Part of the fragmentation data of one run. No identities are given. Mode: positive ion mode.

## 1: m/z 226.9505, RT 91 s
211.1235 | 8
180.1462 | 16
179.1285 | 9
167.1323 | 5
165.1418 | 6
160.8538 | 3
159.9701 | 12
158.9638 | 100
158.9008 | 4
157.0886 | 9
155.1143 | 6
144.0815 | 10
116.0495 | 10
108.9850 | 37

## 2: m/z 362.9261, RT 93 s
360.0889 | 100
342.0782 | 25
251.0181 | 23
226.9530 | 33
222.0088 | 22
195.1016 | 24
186.9121 | 19
171.9917 | 43
159.0908 | 25
158.9631 | 44
158.0587 | 22
133.0598 | 20
127.9398 | 21
110.0688 | 21

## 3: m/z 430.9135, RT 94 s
427.2776 | 13
329.1769 | 17
309.1433 | 13
298.1150 | 18
264.1134 | 14
222.0763 | 13
211.0136 | 13
185.0279 | 13
166.0710 | 32
157.0824 | 30
149.0226 | 100
135.1219 | 13
107.9659 | 13
99.0802 | 13

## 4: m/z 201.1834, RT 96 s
155.0584 | 5
147.0622 | 6
141.9576 | 13
130.0599 | 5
127.0846 | 6
118.9423 | 11
116.9255 | 5
115.9783 | 6
113.9613 | 25
100.9666 | 22
100.9302 | 7
99.0532 | 7
97.9669 | 100
95.9708 | 6

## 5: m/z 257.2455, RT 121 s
233.1279 | 5
155.0810 | 14
154.0725 | 21
147.0421 | 5
144.0800 | 7
136.0742 | 71
120.0788 | 4
119.0470 | 12
113.0686 | 14
107.0474 | 100
98.0584 | 23
97.1007 | 4
96.0411 | 5
95.0839 | 5

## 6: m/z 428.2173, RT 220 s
428.2193 | 13
423.2154 | 9
422.8813 | 37
422.2133 | 100
381.1701 | 9
380.6731 | 34
380.1711 | 64
366.1731 | 9
356.1793 | 13
324.6559 | 8
314.1702 | 27
296.1607 | 13
269.1047 | 11
217.1180 | 37

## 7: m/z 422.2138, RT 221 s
422.2150 | 11
419.7216 | 8
374.2104 | 9
354.6761 | 10
354.2057 | 10
349.1784 | 8
339.1975 | 10
275.1639 | 10
253.1315 | 12
150.0246 | 12
149.0220 | 100
129.0997 | 10
128.1514 | 10
127.1457 | 51

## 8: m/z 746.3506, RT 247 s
746.3541 | 100
683.3594 | 14
682.3558 | 33
488.2882 | 12
475.2002 | 8
259.0745 | 14
245.1686 | 7
245.1289 | 5
244.1650 | 64
226.1550 | 11
218.1360 | 5
217.1333 | 39
167.0803 | 6
129.0999 | 6

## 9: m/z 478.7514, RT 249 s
370.2162 | 47
362.1789 | 34
340.6611 | 36
251.1506 | 44
226.1548 | 62
223.1517 | 39
211.1441 | 100
183.1509 | 47
173.1279 | 36
136.0763 | 36
129.1007 | 38
129.0626 | 38
120.0801 | 76
110.0701 | 97

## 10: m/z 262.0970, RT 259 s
262.0972 | 100
244.0851 | 2
220.0929 | 3
219.0915 | 14
218.0794 | 9
217.0753 | 41
216.0666 | 5
191.0706 | 2
190.0637 | 3
163.9411 | 2
144.0789 | 2
139.0506 | 2
136.0741 | 2
110.0702 | 2

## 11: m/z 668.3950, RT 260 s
668.3967 | 100
556.3165 | 29
555.3138 | 96
522.3266 | 10
458.2605 | 28
421.2789 | 9
409.2427 | 11
312.1918 | 13
308.1957 | 25
248.1237 | 24
211.1435 | 47
183.1489 | 47
147.0755 | 10
126.0538 | 13

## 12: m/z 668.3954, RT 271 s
668.3973 | 97
556.3163 | 26
555.3130 | 100
522.3297 | 9
458.2600 | 27
421.2808 | 11
409.2454 | 12
312.1929 | 9
308.1960 | 26
248.1234 | 19
211.1439 | 49
183.1487 | 40
147.0752 | 9
126.0538 | 12

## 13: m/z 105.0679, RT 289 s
105.0670 | 100
103.0513 | 81
102.0443 | 27
95.0464 | 64

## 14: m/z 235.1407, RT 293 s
235.1411 | 100
232.1328 | 27
208.0835 | 18
197.0934 | 21
160.0758 | 21
159.0434 | 19
158.0633 | 27
149.0592 | 21
134.0959 | 26
131.0483 | 30
128.0693 | 41
109.0374 | 27
105.0306 | 25
100.0739 | 22

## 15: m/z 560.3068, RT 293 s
560.3089 | 27
463.2549 | 8
342.1815 | 7
317.1888 | 14
316.1864 | 100
245.1285 | 29
244.1296 | 9
219.1332 | 8
217.1333 | 29
212.1019 | 8
211.1435 | 46
183.1486 | 61
169.1333 | 6
120.0793 | 8

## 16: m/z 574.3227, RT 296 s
574.3235 | 38
477.2731 | 12
342.1823 | 10
331.2052 | 18
330.2022 | 100
312.1909 | 8
246.1307 | 8
245.1285 | 43
233.1477 | 15
217.1327 | 50
212.1469 | 13
211.1438 | 71
183.1491 | 93
120.0790 | 11

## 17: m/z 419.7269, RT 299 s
399.2025 | 10
366.2206 | 4
365.2177 | 22
338.2260 | 5
337.2230 | 27
252.1337 | 10
245.1280 | 10
231.1162 | 10
230.1130 | 100
217.1331 | 13
213.0867 | 12
183.1488 | 12
155.0803 | 15
133.0592 | 6

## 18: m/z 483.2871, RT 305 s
483.2870 | 7
474.7833 | 5
474.2815 | 10
424.7476 | 3
417.7393 | 7
409.2441 | 3
376.2212 | 3
316.1864 | 7
308.1959 | 5
302.1496 | 3
216.1417 | 10
215.1386 | 100
211.1435 | 10
183.1487 | 8

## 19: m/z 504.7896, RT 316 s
504.7905 | 4
503.2125 | 6
501.7899 | 7
468.2437 | 6
244.1285 | 6
231.1161 | 12
230.1131 | 100
229.1543 | 7
229.0960 | 19
213.0865 | 6
184.0765 | 5
173.1281 | 4
129.1030 | 5
116.0693 | 12

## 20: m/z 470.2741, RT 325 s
470.2734 | 8
466.2620 | 13
424.2603 | 11
423.2600 | 32
376.2222 | 7
310.1750 | 13
263.1382 | 25
245.1291 | 10
230.1560 | 9
229.1547 | 100
217.1335 | 17
215.1386 | 22
140.0667 | 15
116.0688 | 7

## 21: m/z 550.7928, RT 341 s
420.2277 | 4
419.7265 | 8
365.2185 | 14
337.2234 | 11
316.1494 | 6
263.1390 | 9
245.1286 | 6
235.1438 | 13
231.1165 | 11
230.1132 | 100
217.1328 | 4
213.0867 | 6
136.0743 | 8
116.0693 | 4

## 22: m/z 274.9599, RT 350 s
274.9599 | 8
270.7083 | 5
257.1964 | 27
240.1694 | 5
222.1598 | 4
185.9677 | 20
130.1033 | 8
130.0848 | 4
129.1007 | 100
121.0995 | 4
107.0834 | 4
101.1051 | 8
97.0994 | 8
95.0833 | 5

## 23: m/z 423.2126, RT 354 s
407.2087 | 4
406.2052 | 22
405.2013 | 100
250.1431 | 15
233.1163 | 3
232.1322 | 11
215.1065 | 10
173.0922 | 3
159.0441 | 6
156.0642 | 29
149.0581 | 4
149.0213 | 3
129.0723 | 5
128.0692 | 88

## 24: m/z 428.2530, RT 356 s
407.2081 | 40
406.2037 | 100
397.2436 | 39
361.1964 | 20
360.1909 | 41
330.1325 | 26
298.1736 | 18
297.6890 | 18
263.1412 | 44
229.1543 | 45
156.0638 | 21
129.0722 | 16
128.0693 | 23
116.0694 | 84

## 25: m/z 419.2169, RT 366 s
419.2178 | 27
263.1465 | 7
262.1434 | 39
207.1125 | 6
207.0842 | 9
206.0810 | 100
175.0385 | 18
172.0969 | 6
158.0815 | 8
149.0222 | 28
144.0795 | 7
129.1005 | 6
116.0682 | 5
100.1101 | 6

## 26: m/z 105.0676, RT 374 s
105.0682 | 43
103.0534 | 100
95.0473 | 84

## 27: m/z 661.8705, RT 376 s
441.2963 | 50
383.2263 | 17
360.1901 | 24
267.1321 | 15
246.1138 | 16
246.0903 | 48
245.1127 | 100
244.1279 | 87
230.1138 | 43
229.1543 | 32
215.1383 | 31
183.1483 | 15
170.0788 | 16
116.0703 | 21

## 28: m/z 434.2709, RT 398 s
396.2666 | 22
395.2642 | 94
393.2500 | 13
376.2210 | 13
342.1811 | 28
296.1962 | 58
295.6900 | 29
295.1886 | 100
279.1703 | 25
247.1643 | 39
197.1285 | 42
169.1341 | 16
132.1001 | 65
120.0785 | 22

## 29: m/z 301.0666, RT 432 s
190.9754 | 2
189.9821 | 2
188.9785 | 34
173.9715 | 11
172.9790 | 7
171.9758 | 100
170.9686 | 6
142.9723 | 3
141.0101 | 17
96.0875 | 3
95.0835 | 43

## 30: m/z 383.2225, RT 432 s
383.2223 | 37
241.1526 | 4
240.1489 | 33
145.0827 | 13
144.0795 | 100
143.0701 | 3
117.0671 | 2
97.0739 | 33

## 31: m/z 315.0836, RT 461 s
297.0708 | 2
204.9901 | 3
202.9930 | 20
187.9876 | 11
186.9954 | 6
185.9911 | 100
184.9831 | 11
172.9819 | 4
171.9740 | 3
156.9890 | 3
155.0264 | 28
105.0670 | 2
96.0883 | 4
95.0836 | 45

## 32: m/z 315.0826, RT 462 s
297.0725 | 4
204.9925 | 3
202.9942 | 23
198.9960 | 4
197.9915 | 3
187.9888 | 9
185.9911 | 100
184.9831 | 13
171.9756 | 3
156.0276 | 3
155.0262 | 25
105.0691 | 7
98.0038 | 3
95.0833 | 49

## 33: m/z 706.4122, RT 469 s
706.4130 | 100
672.3622 | 2
502.2197 | 2
459.2254 | 2
449.2405 | 7
408.2435 | 3
405.2028 | 9
250.1447 | 2
232.1337 | 3
229.1556 | 3
215.1050 | 2
211.1430 | 2
200.1025 | 3
133.0840 | 5

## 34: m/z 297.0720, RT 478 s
281.0599 | 9
280.0656 | 12
279.0620 | 100
238.0180 | 8
237.0145 | 35
236.0077 | 9
222.9998 | 35
204.0351 | 14
197.9864 | 6
196.9834 | 45
186.9986 | 40
185.9918 | 31
184.9834 | 19
111.0790 | 30

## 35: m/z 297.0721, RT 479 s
281.0593 | 9
280.0647 | 18
279.0613 | 100
238.0169 | 7
237.0147 | 42
236.0075 | 9
222.9990 | 35
204.0354 | 11
197.9872 | 6
196.9834 | 36
186.9989 | 45
185.9913 | 31
184.9843 | 13
111.0785 | 36

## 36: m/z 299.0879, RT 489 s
281.0769 | 4
213.0139 | 5
212.0068 | 6
210.9998 | 3
188.9948 | 9
188.0000 | 9
186.9991 | 100
185.9917 | 17
184.9840 | 6
171.9765 | 3
154.0179 | 9
153.0095 | 4
131.9923 | 3
95.0834 | 21

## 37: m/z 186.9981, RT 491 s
186.9991 | 92
171.9760 | 44
154.0185 | 100
153.0106 | 69
143.0267 | 16
129.9759 | 13
126.0231 | 24
125.0155 | 36
117.9768 | 12
115.0304 | 21
100.9491 | 24
99.0120 | 16
98.0047 | 13
95.0580 | 11

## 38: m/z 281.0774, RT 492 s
225.0161 | 41
213.0147 | 95
212.0061 | 71
205.0415 | 17
196.9840 | 36
192.0339 | 17
186.9988 | 86
184.9841 | 37
170.9801 | 42
153.0117 | 13
141.9772 | 13
131.9921 | 100
98.0041 | 16
95.0836 | 89

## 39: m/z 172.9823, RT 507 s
172.9837 | 100
168.9989 | 14
145.9857 | 17
145.0610 | 15
144.9886 | 13
132.0627 | 13
129.0992 | 21
129.0078 | 14
127.1241 | 15
121.0390 | 12
117.9758 | 38
112.0088 | 13
101.0165 | 28
100.9478 | 40

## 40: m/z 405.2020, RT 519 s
405.2029 | 52
403.2181 | 3
251.1491 | 4
250.1443 | 15
232.1332 | 16
215.1057 | 7
213.0740 | 3
176.0695 | 4
173.0907 | 4
159.0440 | 4
156.0644 | 24
149.0595 | 3
144.0810 | 5
128.0693 | 100

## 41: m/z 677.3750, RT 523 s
659.3637 | 3
642.3384 | 4
507.2476 | 3
437.1937 | 4
407.2076 | 4
406.2055 | 24
405.2015 | 100
388.1749 | 3
255.1700 | 2
250.1442 | 4
232.1331 | 3
156.0644 | 7
133.0845 | 6
128.0691 | 13

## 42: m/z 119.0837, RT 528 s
119.0852 | 53
117.0699 | 28
115.0528 | 81
105.0633 | 25
105.0442 | 29
104.0605 | 76
103.9669 | 3
103.0522 | 100
102.0445 | 18
99.9452 | 25
96.0523 | 5
95.0462 | 3

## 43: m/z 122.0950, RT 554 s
118.0858 | 24
116.0525 | 18
113.9625 | 15
109.9402 | 100
106.0663 | 17
105.0663 | 17
103.0543 | 23
100.9456 | 15
99.9460 | 89
97.0736 | 17

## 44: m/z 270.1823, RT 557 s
270.1849 | 100
190.0060 | 21
168.9220 | 21
153.0588 | 29
144.0811 | 30
143.1144 | 21
136.9704 | 21
133.0661 | 26
124.0827 | 25
123.1191 | 21
109.0988 | 28
105.0680 | 33
105.0307 | 28
102.0899 | 23

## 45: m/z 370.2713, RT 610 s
370.2704 | 100
367.2184 | 4
367.1392 | 4
352.2715 | 4
254.8680 | 4
208.9678 | 3
199.0405 | 5
175.0183 | 5
159.0116 | 3
151.1439 | 3
142.0091 | 3
134.0653 | 3
133.0609 | 5
123.0780 | 3

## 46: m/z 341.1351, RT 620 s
324.1318 | 3
323.1232 | 15
197.9891 | 2
196.9818 | 3
182.9668 | 2
174.9799 | 9
173.9850 | 6
172.9836 | 100
171.9754 | 9
170.9684 | 2
143.9556 | 3
142.9729 | 2
105.0312 | 3
95.0830 | 6

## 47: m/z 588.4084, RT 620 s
588.4100 | 100
560.4129 | 4
457.1570 | 21
456.1647 | 11
455.1586 | 40
405.2007 | 7
371.1636 | 5
340.2558 | 5
318.2384 | 3
228.1792 | 3
227.1764 | 8
226.9488 | 4
157.0822 | 6
102.0657 | 3

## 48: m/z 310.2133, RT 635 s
310.2178 | 100
286.2847 | 17
216.8918 | 17
203.8864 | 18
167.1459 | 17
165.8839 | 30
165.0002 | 31
157.0844 | 16
149.0203 | 15
140.0922 | 17
130.9978 | 27
113.0892 | 17
109.0993 | 20
95.0841 | 26

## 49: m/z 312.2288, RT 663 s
312.2299 | 100
222.0679 | 11
198.8655 | 9
174.0524 | 8
155.1418 | 16
154.0858 | 10
148.1192 | 7
141.0116 | 8
135.1176 | 9
126.0363 | 10
111.0400 | 9
107.9619 | 8
104.0605 | 10
100.0729 | 8

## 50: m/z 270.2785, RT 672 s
270.2787 | 100
214.2140 | 4
159.1579 | 7
158.1535 | 99
128.0607 | 2
105.0663 | 2
103.0936 | 4
102.0904 | 20

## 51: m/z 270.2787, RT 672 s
270.2784 | 100
268.2661 | 2
225.1120 | 2
169.8759 | 2
159.1575 | 9
158.1539 | 65
144.0799 | 2
140.1375 | 1
133.9726 | 2
125.0951 | 3
105.0678 | 2
103.0932 | 2
102.0897 | 12
95.0835 | 3

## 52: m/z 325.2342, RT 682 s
325.2356 | 100
301.1472 | 27
286.2823 | 20
285.2786 | 22
281.1193 | 26
142.1590 | 23
131.0036 | 25
123.1143 | 18
112.0258 | 33
99.0241 | 24
98.9739 | 20
98.9603 | 18
96.0869 | 23
95.0838 | 30

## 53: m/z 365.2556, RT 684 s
365.2575 | 100
363.2952 | 14
363.2512 | 30
325.2389 | 17
292.9919 | 17
281.1048 | 16
216.0259 | 17
209.1165 | 14
159.1136 | 15
157.0842 | 18
151.0937 | 16
141.1106 | 14
112.0260 | 15
97.0626 | 15

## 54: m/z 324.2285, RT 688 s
324.2294 | 100
262.0184 | 16
231.8474 | 17
217.8875 | 16
190.8699 | 15
184.8885 | 23
111.0785 | 16
106.0750 | 17
105.0665 | 35
101.0907 | 20
101.0574 | 23
99.0056 | 18
98.9578 | 17
97.0982 | 18

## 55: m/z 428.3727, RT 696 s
428.3720 | 28
407.3380 | 3
311.2838 | 3
310.2810 | 27
309.2782 | 100
203.8628 | 2
133.0987 | 2
133.0837 | 6
131.9621 | 2
119.0827 | 3
97.0997 | 6
95.0813 | 2

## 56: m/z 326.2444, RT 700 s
326.2458 | 100
283.1720 | 4
230.8633 | 3
190.1224 | 3
185.1887 | 3
184.2025 | 3
147.9487 | 3
146.0678 | 3
122.0964 | 5
118.9636 | 5
105.0678 | 16
100.9414 | 3
100.0843 | 3
95.0833 | 5

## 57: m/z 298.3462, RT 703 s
298.3460 | 100
122.0949 | 3
105.0679 | 16
95.0839 | 1

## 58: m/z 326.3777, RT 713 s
326.3774 | 100
187.2250 | 2
186.2213 | 20
184.2046 | 2
109.1003 | 1
106.0720 | 1
105.0683 | 4
103.0526 | 1
97.0993 | 1
95.0834 | 1

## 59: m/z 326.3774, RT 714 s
326.3773 | 100
187.2249 | 3
186.2213 | 19
185.2076 | 1
184.2048 | 1
105.0681 | 3

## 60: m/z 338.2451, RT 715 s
338.2459 | 100
294.0621 | 7
277.9533 | 7
273.0744 | 7
270.8697 | 9
184.8873 | 9
154.9898 | 7
146.0610 | 8
141.1094 | 7
139.1051 | 7
135.0951 | 8
134.9981 | 8
115.9437 | 8
95.0842 | 7

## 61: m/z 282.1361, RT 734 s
282.1364 | 5
264.1257 | 5
259.1330 | 4
253.1285 | 4
252.1255 | 100
243.1199 | 14
242.1298 | 5
241.1229 | 16
231.1206 | 12
229.1232 | 15
223.1210 | 8
222.1146 | 35
215.1067 | 8
214.0995 | 5

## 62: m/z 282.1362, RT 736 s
282.1362 | 5
264.1259 | 5
259.1333 | 4
253.1287 | 6
252.1256 | 100
243.1203 | 13
242.1283 | 4
241.1229 | 15
231.1203 | 10
229.1228 | 12
223.1202 | 5
222.1149 | 22
215.1068 | 5
214.0998 | 3

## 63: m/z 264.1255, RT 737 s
262.1197 | 42
261.1317 | 54
234.1151 | 11
198.8763 | 18
178.1292 | 13
137.9613 | 11
136.0736 | 21
129.9857 | 16
122.0939 | 30
121.0985 | 14
119.9551 | 11
105.0676 | 100
105.0325 | 11
104.9821 | 11

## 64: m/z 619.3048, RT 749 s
619.3060 | 100
601.2993 | 7
599.3165 | 5
553.2536 | 7
480.7667 | 4
380.2154 | 4
262.1189 | 3
226.9540 | 4
157.0643 | 4
133.0835 | 9
133.0637 | 4
120.0864 | 14
119.0833 | 22
107.9625 | 3

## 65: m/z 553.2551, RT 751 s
553.2550 | 100
532.2724 | 1
420.1871 | 1
419.1818 | 2
265.1324 | 1
264.1296 | 3
263.1282 | 2
184.8881 | 1
135.0800 | 1
134.0674 | 2
133.0638 | 6
129.0531 | 1
120.0872 | 20
119.0836 | 35

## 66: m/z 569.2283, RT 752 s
569.2285 | 100
479.1735 | 27
478.1737 | 21
477.1730 | 19
421.1450 | 25
397.0898 | 15
371.2314 | 23
350.2554 | 14
330.2754 | 27
327.2273 | 13
301.2108 | 21
226.9496 | 17
133.0847 | 26
105.0690 | 14

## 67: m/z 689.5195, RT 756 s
525.3831 | 8
524.8842 | 8
524.3832 | 12
360.7442 | 8
360.2426 | 20
359.7464 | 18
359.2443 | 45
358.2438 | 8
356.2742 | 9
355.2718 | 64
354.2690 | 100
353.2658 | 72
313.2730 | 17
239.2363 | 15

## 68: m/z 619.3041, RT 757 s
619.3049 | 100
485.2378 | 6
465.1050 | 6
318.9193 | 6
316.9251 | 5
300.9110 | 8
220.9361 | 7
135.1172 | 7
135.0754 | 4
134.0983 | 4
133.0839 | 10
119.0829 | 11
102.0654 | 4
95.0480 | 7

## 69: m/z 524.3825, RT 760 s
479.2514 | 32
477.1689 | 19
387.2020 | 23
360.7455 | 38
360.2430 | 53
359.7504 | 59
359.2458 | 100
358.2436 | 17
353.2652 | 43
327.2007 | 39
313.2731 | 66
239.2354 | 40
194.1156 | 19
109.0985 | 20

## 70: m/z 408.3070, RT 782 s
266.1727 | 12
251.1815 | 12
250.1773 | 100
221.1741 | 39
206.1518 | 20
192.1354 | 10
178.1193 | 33
164.1047 | 19
150.0874 | 17
137.0797 | 10
136.0715 | 14
122.0562 | 9
108.0409 | 13
95.0328 | 8

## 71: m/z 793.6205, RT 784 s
408.3072 | 13
362.3006 | 8
267.1776 | 7
266.1730 | 31
251.1796 | 10
250.1766 | 71
226.9491 | 8
222.1793 | 11
221.1742 | 100
220.1657 | 10
206.1514 | 11
192.1347 | 7
178.1206 | 10
164.1048 | 6

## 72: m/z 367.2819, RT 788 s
367.2831 | 100
365.1333 | 15
308.9609 | 11
296.2812 | 12
252.8761 | 12
215.0341 | 12
184.8894 | 44
179.0796 | 12
171.0347 | 11
163.0350 | 11
138.9061 | 12
132.1003 | 30
112.0287 | 12
95.0813 | 19

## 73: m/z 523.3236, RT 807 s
523.3240 | 100
465.3105 | 2
464.3053 | 11
463.3029 | 37
404.2830 | 1
403.2812 | 5
383.3029 | 2
382.3012 | 7
381.2992 | 6
366.2664 | 2
365.2657 | 10
162.9061 | 1
160.0698 | 3
159.0652 | 8

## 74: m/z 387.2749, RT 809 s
385.2952 | 28
341.3061 | 15
243.0173 | 42
241.0223 | 100
210.9906 | 30
208.9956 | 69
185.0120 | 16
173.0109 | 17
168.9790 | 16
166.9856 | 30
150.9892 | 31
148.9735 | 21
109.0982 | 19
95.0835 | 58

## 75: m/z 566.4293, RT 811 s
564.3092 | 13
430.9077 | 25
428.8319 | 12
389.2771 | 21
388.2724 | 30
387.7757 | 63
387.2762 | 100
386.2831 | 15
371.2269 | 36
254.1441 | 23
226.9504 | 96
158.9632 | 24
157.1218 | 14
99.0767 | 12

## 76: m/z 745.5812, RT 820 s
567.4293 | 4
566.9308 | 4
566.4290 | 8
389.2750 | 2
388.7757 | 4
388.2741 | 10
387.7772 | 9
387.2754 | 23
384.3054 | 7
383.3028 | 47
382.2999 | 100
381.2965 | 74
341.3044 | 6
267.2675 | 4

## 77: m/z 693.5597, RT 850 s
693.5648 | 100
691.5481 | 4
690.5205 | 4
413.2654 | 5
312.3009 | 4
311.2942 | 24
309.2781 | 14
307.2626 | 5
270.9692 | 4
226.9514 | 10
216.9239 | 5
199.1327 | 7
158.9641 | 6
112.0865 | 4

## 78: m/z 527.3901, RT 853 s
527.3910 | 100
327.2015 | 3
320.8636 | 2
313.3008 | 2
312.2972 | 6
311.2922 | 4
252.8739 | 2
226.9513 | 3
184.8894 | 3
158.9631 | 3
142.1161 | 2
141.1119 | 67
112.0846 | 11
98.0699 | 2

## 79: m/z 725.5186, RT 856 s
725.5247 | 76
716.9977 | 14
320.8640 | 15
232.1292 | 17
226.9514 | 32
221.1384 | 21
210.1175 | 24
199.1244 | 17
177.1122 | 60
158.9636 | 17
155.0975 | 20
144.0755 | 17
133.0853 | 100
117.0895 | 16

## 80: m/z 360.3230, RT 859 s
360.3239 | 82
357.2586 | 13
357.1455 | 6
341.3002 | 6
339.7434 | 7
301.1411 | 8
227.9494 | 9
226.9491 | 27
216.8881 | 8
213.8809 | 9
184.8892 | 10
166.8712 | 11
158.9638 | 100
157.0825 | 7

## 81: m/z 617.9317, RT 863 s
617.9330 | 100
615.9568 | 36
615.4572 | 58
609.9208 | 21
607.4432 | 23
606.9427 | 45
226.9501 | 24
221.1371 | 38
210.1156 | 23
188.1037 | 45
177.1118 | 95
166.0900 | 37
144.0759 | 49
133.0843 | 89

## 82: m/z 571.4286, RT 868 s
571.4296 | 29
565.3949 | 22
562.9155 | 41
371.2261 | 21
265.9628 | 45
227.9527 | 24
226.9503 | 49
221.1364 | 20
177.1122 | 52
166.0903 | 20
155.0989 | 19
144.0765 | 37
133.0841 | 100
129.9852 | 21

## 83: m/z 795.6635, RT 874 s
647.3834 | 5
524.8237 | 5
498.9041 | 5
456.8431 | 6
410.3315 | 27
409.3276 | 100
388.8500 | 5
362.9237 | 10
320.8626 | 9
294.9391 | 4
265.9632 | 8
226.9520 | 39
158.9639 | 19
133.0853 | 6

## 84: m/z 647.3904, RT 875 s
647.3915 | 100
627.4175 | 2
626.4124 | 6
358.2665 | 2
226.9506 | 2
135.0786 | 3
133.0646 | 1
129.0533 | 3
121.0930 | 2
120.0873 | 27
119.0841 | 71
111.0424 | 2

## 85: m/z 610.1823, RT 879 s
610.1827 | 12
415.0382 | 9
400.9848 | 15
357.0663 | 20
356.0712 | 34
355.0695 | 100
299.0606 | 16
285.0089 | 12
281.0501 | 18
266.9992 | 15
239.0947 | 15
221.0839 | 36
149.0432 | 15
147.0643 | 13

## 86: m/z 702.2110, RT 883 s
445.1181 | 22
429.0879 | 43
372.1023 | 22
371.1010 | 67
356.0697 | 35
355.0695 | 100
299.0608 | 28
297.0827 | 32
285.0076 | 20
281.0514 | 29
226.9518 | 83
224.0636 | 21
223.0636 | 48
129.9867 | 20

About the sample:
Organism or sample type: Xenorhabdus
Mass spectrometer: impact
Preparation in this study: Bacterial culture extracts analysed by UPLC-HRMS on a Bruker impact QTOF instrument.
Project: Xenorhabdus Photorhabdus GoetheUni
